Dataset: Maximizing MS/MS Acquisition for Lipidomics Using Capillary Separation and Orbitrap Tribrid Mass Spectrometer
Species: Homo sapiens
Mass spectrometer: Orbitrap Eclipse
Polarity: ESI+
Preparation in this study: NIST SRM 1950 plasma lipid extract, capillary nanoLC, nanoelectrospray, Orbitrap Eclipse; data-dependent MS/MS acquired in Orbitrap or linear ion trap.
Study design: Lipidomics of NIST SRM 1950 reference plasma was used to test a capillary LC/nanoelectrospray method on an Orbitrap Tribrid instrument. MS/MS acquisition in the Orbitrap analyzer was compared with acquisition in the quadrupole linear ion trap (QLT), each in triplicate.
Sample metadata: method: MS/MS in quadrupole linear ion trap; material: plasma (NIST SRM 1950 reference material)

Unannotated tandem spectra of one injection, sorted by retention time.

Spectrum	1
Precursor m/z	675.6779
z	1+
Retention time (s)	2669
81.0571  3
83.0521  3
95.1030  4
135.0820  9
147.1400  12
149.1091  5
161.1140  10
175.1230  5
184.1410  6
203.1521  3
243.2250  5
287.2220  3
355.7220  4
368.9510  4
369.3790  100
383.8540  8
398.7180  5
425.7770  8
467.9550  7
509.9720  12
524.9641  9
551.9360  14
$$$$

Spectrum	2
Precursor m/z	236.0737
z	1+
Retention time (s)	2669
44.9410  5
55.9980  15
56.9921  57
57.8910  11
66.9851  4
74.0750  9
76.9530  10
95.0030  61
102.1200  16
104.0521  23
107.0260  4
122.0930  4
135.0610  4
140.8920  64
158.9530  4
175.0991  4
178.9330  14
180.1080  43
193.9031  6
217.9700  10
218.9901  100
220.9800  5
$$$$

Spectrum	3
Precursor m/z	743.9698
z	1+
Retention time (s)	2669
356.9781  7
384.7100  24
400.7520  11
412.7190  53
426.8441  8
427.9220  23
441.6700  9
454.7281  47
468.8280  6
469.7240  36
470.3400  7
483.8010  8
496.8830  47
510.9400  7
511.8231  78
512.4650  7
525.8771  18
538.9210  100
578.8370  10
620.8201  84
621.3560  9
701.8781  9
$$$$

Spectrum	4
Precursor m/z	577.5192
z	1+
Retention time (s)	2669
67.0460  35
69.0381  52
71.0291  54
78.9960  7
81.0310  59
85.0260  34
93.0921  6
95.0760  100
97.1220  56
109.1141  58
121.1500  37
123.0141  29
125.0460  8
135.0790  32
149.0480  12
151.1090  10
153.1331  8
163.0730  12
177.1430  7
239.2740  38
247.2690  16
265.2320  56
$$$$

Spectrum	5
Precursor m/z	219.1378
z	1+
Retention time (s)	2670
44.9130  13
55.0160  10
55.9690  5
58.9260  4
83.0110  8
83.9771  7
88.9211  3
100.0331  100
101.1030  11
101.9491  5
111.0411  19
111.9891  21
128.1580  4
129.1190  6
129.9990  5
154.9521  9
155.9440  31
162.0290  5
173.1150  4
174.0571  17
183.0391  3
203.2361  5
$$$$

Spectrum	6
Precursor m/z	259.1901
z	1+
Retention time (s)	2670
54.8950  54
56.9920  100
69.0411  48
70.9600  51
81.0170  35
95.1200  49
99.0841  37
101.0660  45
105.1330  44
110.9200  70
118.9040  39
121.0610  34
123.0670  94
129.0240  59
133.0070  78
147.0470  88
149.0240  35
161.0441  47
175.0441  75
203.0650  43
217.0940  70
240.9970  36
$$$$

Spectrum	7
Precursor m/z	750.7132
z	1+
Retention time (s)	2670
83.0070  5
85.0331  10
88.0610  100
97.0781  5
100.1181  17
131.1660  7
184.0750  10
185.0970  5
361.2540  18
364.1480  5
390.2271  6
399.8381  6
421.2450  4
511.8690  5
557.2841  6
562.9880  7
573.9980  4
593.2281  5
602.9620  5
610.2281  8
626.3710  6
626.7060  12
$$$$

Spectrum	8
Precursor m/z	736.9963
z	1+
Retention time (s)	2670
88.0440  54
307.2020  21
358.7110  21
373.1230  20
426.9270  47
468.8830  56
497.7930  21
510.9620  100
525.7360  36
526.1401  23
538.0021  36
542.8981  28
543.4680  22
552.9521  82
574.7070  19
616.8110  26
619.9970  27
620.8230  21
658.7460  52
659.0630  66
663.2770  20
718.8540  22
$$$$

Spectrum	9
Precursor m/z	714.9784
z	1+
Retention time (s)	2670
355.7800  46
382.8911  12
383.8070  94
397.7640  14
398.8100  27
399.7921  25
424.7070  14
425.8210  100
440.7350  56
466.9540  14
467.8881  87
471.7371  15
478.7030  14
482.7870  43
509.9070  100
535.8890  14
541.8420  38
562.9360  14
563.9050  28
577.8840  69
590.9080  39
605.0601  71
$$$$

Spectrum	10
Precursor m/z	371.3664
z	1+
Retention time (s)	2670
71.0520  20
73.0900  25
74.0520  11
81.0090  10
91.0980  48
92.0970  14
95.0780  8
101.0720  40
102.1040  13
111.0540  11
129.0280  69
129.9850  21
147.0311  100
148.0090  43
149.0490  9
150.0691  8
285.1440  11
285.8580  36
301.9210  12
303.9771  16
356.0740  24
358.9390  14
$$$$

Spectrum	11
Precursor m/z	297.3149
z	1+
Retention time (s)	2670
54.9030  38
56.9300  30
69.0071  22
71.0481  16
72.9490  21
81.0160  18
83.0450  10
85.0780  11
91.1200  27
93.0240  13
94.9990  10
111.1200  10
120.9971  10
139.0441  8
180.9681  7
199.0180  7
225.0370  35
226.1230  15
226.9890  100
228.9541  12
280.9470  15
283.0221  18
$$$$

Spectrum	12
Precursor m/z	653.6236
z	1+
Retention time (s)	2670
81.1161  17
94.9770  20
109.0320  21
118.9940  24
357.8040  20
384.7300  17
385.6551  32
386.1160  13
401.0011  14
427.7421  32
442.8620  14
468.7211  14
469.7720  28
470.0740  13
484.7780  23
511.9060  39
526.4641  19
526.9650  40
552.0570  12
553.8880  100
585.8980  28
635.6291  13
$$$$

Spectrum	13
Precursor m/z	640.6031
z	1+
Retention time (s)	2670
81.1070  15
85.0101  8
123.1041  10
135.0550  8
147.0080  7
161.0951  8
175.1360  6
214.8030  6
247.1560  11
249.1080  7
339.3230  5
353.3351  10
360.9840  5
369.3680  100
472.3560  6
473.2631  10
521.6381  7
525.2850  6
570.4560  7
577.5240  9
605.5940  15
640.6090  81
$$$$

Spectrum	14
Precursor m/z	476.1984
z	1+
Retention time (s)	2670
88.1070  23
102.0850  8
123.1030  9
142.0461  100
168.0831  7
221.1831  10
223.1891  12
224.0340  14
225.0811  17
226.0950  8
226.9620  18
238.9500  10
240.0240  16
241.0570  15
241.9510  9
298.0730  12
299.9840  12
301.1120  15
301.8940  12
334.9841  7
372.1671  19
385.2560  7
$$$$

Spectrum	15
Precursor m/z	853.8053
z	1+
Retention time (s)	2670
81.0081  8
83.0380  9
95.1030  13
97.0980  6
109.1370  6
125.0541  3
184.0450  17
267.2480  5
369.3210  3
551.5190  26
552.6100  52
553.5881  10
554.5040  6
565.5370  19
566.6620  14
575.4880  5
578.2850  4
578.7520  7
579.6070  54
580.6180  100
597.7300  3
835.6680  4
$$$$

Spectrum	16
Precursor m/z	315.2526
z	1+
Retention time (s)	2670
54.9470  26
57.0250  38
69.0100  18
71.0281  32
81.0841  35
81.9800  7
83.0031  7
90.9960  37
92.0570  17
93.0341  16
95.0750  13
97.0110  23
121.1380  60
139.0930  100
149.0700  34
149.9700  12
151.0250  7
185.1370  27
203.0970  86
225.0180  6
226.0610  20
226.9340  7
$$$$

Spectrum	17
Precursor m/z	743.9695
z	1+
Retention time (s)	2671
88.1010  42
184.0030  49
286.1180  86
386.6960  13
400.9160  14
414.4120  16
414.7900  30
428.8720  13
456.8640  23
471.7240  24
485.9830  14
498.7600  16
499.1050  23
513.0341  15
513.5360  13
513.9780  35
527.9980  13
540.9230  100
580.9761  18
622.3260  17
622.8690  96
703.8000  18
$$$$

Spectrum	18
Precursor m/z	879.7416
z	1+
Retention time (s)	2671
81.0300  15
83.1151  12
95.1210  23
97.0150  10
109.0520  10
111.0920  8
121.0960  6
125.0550  6
184.0350  23
185.0580  5
239.2250  8
265.1940  5
266.2631  9
575.2950  7
577.6340  60
578.6301  100
579.5891  71
580.5590  99
599.5071  13
605.6010  54
606.6011  91
623.6120  9
$$$$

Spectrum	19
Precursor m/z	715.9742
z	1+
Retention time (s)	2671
358.7450  35
385.9740  15
386.7460  82
401.7680  24
427.7900  26
428.6581  48
429.0070  40
443.7930  32
468.8980  19
470.8000  81
484.8470  16
485.7990  42
495.8290  17
512.9401  100
516.8461  35
523.7910  22
544.9530  34
565.8840  22
566.9041  33
580.9440  55
593.8511  22
607.9930  68
$$$$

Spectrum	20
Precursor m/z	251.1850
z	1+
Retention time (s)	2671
58.9430  100
59.9070  29
99.0600  9
101.1271  22
124.0970  17
139.0211  11
140.1190  15
148.9860  11
149.9160  20
153.1601  8
163.8930  10
168.0371  12
176.0481  11
180.2281  8
192.0741  22
196.0791  58
208.1590  15
209.2441  8
210.0670  9
223.9911  24
234.1730  63
235.1501  72
$$$$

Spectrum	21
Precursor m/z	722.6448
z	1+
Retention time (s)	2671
73.9351  100
88.0440  10
102.0111  19
123.1241  9
147.0091  6
184.0840  6
216.1210  8
265.0831  5
297.6880  6
361.2241  12
364.3111  12
381.2941  4
391.7790  5
473.3500  5
499.4110  4
551.9220  5
567.4430  4
600.3580  5
605.6210  14
609.0831  4
611.7010  5
716.3790  5
$$$$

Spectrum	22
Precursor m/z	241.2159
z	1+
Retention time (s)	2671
54.9421  77
56.9230  100
68.9871  85
80.9171  48
83.0970  89
85.0951  58
90.9850  27
95.1040  53
97.0800  41
104.9620  26
107.1361  39
109.0460  62
111.0500  33
114.0710  38
135.0741  26
143.1120  26
159.0280  28
181.0921  30
185.1061  57
198.9970  43
213.0670  46
223.0570  90
$$$$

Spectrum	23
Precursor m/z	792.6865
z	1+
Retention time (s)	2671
88.0771  10
111.0940  3
124.9250  5
135.0590  5
142.0310  48
184.0280  100
185.0510  4
186.0421  3
264.3060  6
314.2960  17
411.3420  3
493.3280  3
520.3600  5
521.4370  4
547.6040  3
549.4440  8
551.8730  3
568.8770  4
651.6130  5
733.4440  7
774.7250  3
775.3010  15
$$$$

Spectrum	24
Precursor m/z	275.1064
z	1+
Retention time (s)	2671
56.9991  18
69.0781  10
85.0801  8
89.1051  12
104.9871  100
107.0800  10
109.0370  17
111.0571  10
120.9890  14
123.0391  32
135.0560  11
149.0121  19
151.0410  9
154.9690  8
159.1450  12
187.1490  17
196.8701  62
201.2150  8
214.7630  8
219.0551  9
233.0991  13
257.0930  20
$$$$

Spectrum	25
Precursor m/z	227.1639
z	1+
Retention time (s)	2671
54.9741  100
56.9621  2
69.0321  2
72.9501  18
81.1110  1
83.0810  47
95.0690  2
97.0550  1
99.0721  1
100.0881  5
121.0520  2
122.9861  1
135.1321  1
209.1821  2
$$$$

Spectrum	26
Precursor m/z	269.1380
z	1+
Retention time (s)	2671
45.9930  4
54.9790  39
57.0040  32
68.9230  5
69.9541  8
71.0710  15
80.9681  7
85.1210  6
86.1131  4
87.9790  7
97.0301  6
99.1240  100
100.0851  71
109.0890  5
111.0941  5
125.0151  4
126.1180  4
137.9010  5
153.0690  4
158.0551  17
168.0900  4
227.8801  7
$$$$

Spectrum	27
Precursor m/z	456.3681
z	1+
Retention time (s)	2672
57.0321  3
74.0251  19
85.0790  6
88.0001  9
102.1330  100
121.1520  3
142.0981  4
149.0730  7
168.9900  3
214.0201  5
231.0851  16
246.1421  3
267.0090  4
343.1200  3
357.1360  4
361.3791  3
365.0690  3
372.9060  4
385.1540  4
414.3670  3
438.3130  3
438.9120  3
$$$$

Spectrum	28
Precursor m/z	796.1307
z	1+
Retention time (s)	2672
102.0580  100
183.8560  43
184.2171  47
185.1850  7
202.0520  7
285.1050  7
386.0860  12
427.0540  11
469.1641  11
511.8690  8
526.8760  8
549.4371  6
552.9971  22
567.1920  12
584.9020  12
613.4260  6
616.1340  6
623.1000  9
641.9841  6
673.4090  8
718.2640  7
750.6650  6
$$$$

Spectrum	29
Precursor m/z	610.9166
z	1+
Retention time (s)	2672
221.0261  9
239.0970  9
285.0230  24
285.9970  8
299.0880  8
300.1950  8
353.0240  8
355.0180  41
355.3520  25
356.0700  100
384.6580  12
398.8310  7
400.8100  10
420.7860  9
426.8950  28
483.9980  8
511.0180  25
514.6560  10
535.4390  11
568.8780  8
592.8440  9
610.9170  20
$$$$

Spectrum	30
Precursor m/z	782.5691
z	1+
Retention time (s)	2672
86.0820  4
124.9321  2
146.9280  1
184.0540  100
185.0580  15
600.5291  3
724.5031  3
$$$$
